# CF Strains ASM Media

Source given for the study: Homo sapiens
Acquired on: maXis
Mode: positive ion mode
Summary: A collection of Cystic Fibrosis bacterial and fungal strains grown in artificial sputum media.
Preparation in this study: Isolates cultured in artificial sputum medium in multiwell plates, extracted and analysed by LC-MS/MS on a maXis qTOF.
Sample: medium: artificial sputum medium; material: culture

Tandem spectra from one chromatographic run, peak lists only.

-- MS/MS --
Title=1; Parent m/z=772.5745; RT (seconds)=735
772.5731 1000
702.6130 87
645.6509 79
448.9393 87
445.1314 95
393.2958 102
392.2890 124
391.2823 271
335.2171 94
324.1392 80
319.2689 86
283.0791 80
280.1443 84
279.1404 80
268.1644 79
268.0862 98
254.1478 136
251.1481 114
223.1551 92
207.1341 140
198.0928 86
195.0711 83
195.0175 87
194.9981 83
127.1100 79
107.0866 88
96.0889 86
87.0458 83

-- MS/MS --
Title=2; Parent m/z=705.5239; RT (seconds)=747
705.5233 379
703.5019 313
703.4372 126
702.4979 133
648.3779 137
646.5469 117
617.1431 124
603.5889 111
597.3684 133
492.3387 122
462.3621 120
451.2818 117
405.3933 120
361.2426 137
359.1865 113
325.1974 146
323.2899 117
260.1758 153
251.1279 140
239.1310 113
219.0995 120
203.1301 131
185.0725 166
184.0753 1000
157.1206 120
137.1361 124
82.9468 120
48.9521 160

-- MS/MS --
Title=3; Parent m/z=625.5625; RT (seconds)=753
625.5635 506
623.3713 138
623.0275 266
622.3741 85
622.0276 187
614.7950 89
608.1198 77
601.2032 82
561.5101 310
560.7134 79
560.5782 77
560.4997 1000
541.0070 94
539.9857 77
476.0069 89
456.0111 84
416.3814 100
402.9955 80
388.3267 99
365.3537 84
356.0665 95
348.3480 79
348.3220 90
339.3394 79
297.0085 77
279.2320 99
264.2678 82
233.1592 94

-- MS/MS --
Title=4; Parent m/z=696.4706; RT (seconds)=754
694.6428 272
694.5763 104
693.5084 109
692.5112 101
676.6024 87
658.2487 87
652.3865 118
631.4855 94
585.4463 90
562.4998 135
561.6209 106
561.5031 306
561.3618 108
560.4990 1000
534.3268 101
503.3148 87
488.7935 90
426.2626 95
285.2928 113
281.1713 101
261.1756 135
260.1695 89
214.1429 94
206.1410 109
173.0453 87
157.1227 109
133.0854 101
87.0459 120

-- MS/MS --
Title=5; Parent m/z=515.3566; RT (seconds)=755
515.3534 1000
513.5135 100
513.3397 108
512.5156 87
476.3548 89
473.2664 100
473.0718 106
470.3392 112
469.3167 106
447.2925 94
428.2819 77
426.7940 65
400.2157 98
384.1355 83
381.8947 114
381.2462 81
339.2009 85
336.8692 79
318.7992 75
317.2607 69
283.2638 181
264.2650 102
262.8451 83
257.2737 71
256.2735 121
252.2606 94
213.0167 114
95.0858 127

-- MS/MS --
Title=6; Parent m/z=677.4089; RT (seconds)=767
677.4053 1000
675.6091 127
675.0086 116
674.5593 127
608.3857 147
607.3762 141
577.5109 150
560.4933 169
541.4104 116
539.4102 125
538.4029 197
537.4860 186
537.3943 324
531.5803 144
414.3363 119
391.3731 175
376.2866 139
360.2800 114
329.1103 139
308.2718 136
297.1255 194
265.2742 136
264.2715 258
260.1931 133
216.9368 155
207.0734 111
177.1601 199
133.0860 119

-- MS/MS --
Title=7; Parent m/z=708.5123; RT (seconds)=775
708.5077 116
705.5094 114
705.4427 96
704.5443 80
687.4534 92
665.4653 144
664.4537 430
663.5457 99
663.4550 991
661.2389 73
608.3987 239
607.3922 928
553.3360 133
552.3337 321
551.3305 1000
497.2808 92
496.2736 221
495.2670 470
466.2484 68
440.2083 153
439.2006 140
338.2500 68
323.1667 90
322.1600 77
287.1473 71
286.7432 72
186.0750 75
164.0098 78

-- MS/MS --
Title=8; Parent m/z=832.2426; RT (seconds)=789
832.2380 235
829.5753 113
649.6376 128
577.1283 120
572.3389 107
503.1103 128
429.0866 187
375.0785 104
356.0695 183
355.1072 131
355.0728 265
300.0587 146
299.0629 131
297.0807 102
281.0511 123
240.0944 101
225.0420 104
221.0797 126
184.0738 472
172.1450 107
171.1351 117
168.1096 126
167.1026 244
166.0982 1000
165.1129 120
125.1072 96
124.0887 173
54.0229 96

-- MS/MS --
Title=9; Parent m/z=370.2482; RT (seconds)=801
368.4396 77
326.3323 54
325.3383 255
324.3316 173
275.0498 122
274.8322 112
271.1635 89
268.2711 79
267.0255 131
255.0658 115
254.1396 122
203.0258 84
202.8870 117
192.9212 117
184.0737 124
168.9547 89
155.0349 96
147.1143 56
140.9855 180
140.0382 98
125.9960 79
125.0962 103
124.0876 1000
116.9879 110
98.9903 119
95.0877 84
79.0577 126

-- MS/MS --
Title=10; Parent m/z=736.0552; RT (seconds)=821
685.0338 126
646.0312 118
645.0165 114
644.1180 152
644.0140 1000
635.5964 112
588.4297 112
582.9119 100
581.0177 114
579.9401 120
567.9109 108
567.5367 148
567.3190 130
561.8777 118
545.6229 182
541.2855 100
538.8832 100
536.8225 186
518.1730 162
505.4509 124
490.9029 100
462.9061 124
429.0515 132
293.6918 98
214.9854 118
177.0278 104
128.0032 110
115.0373 132
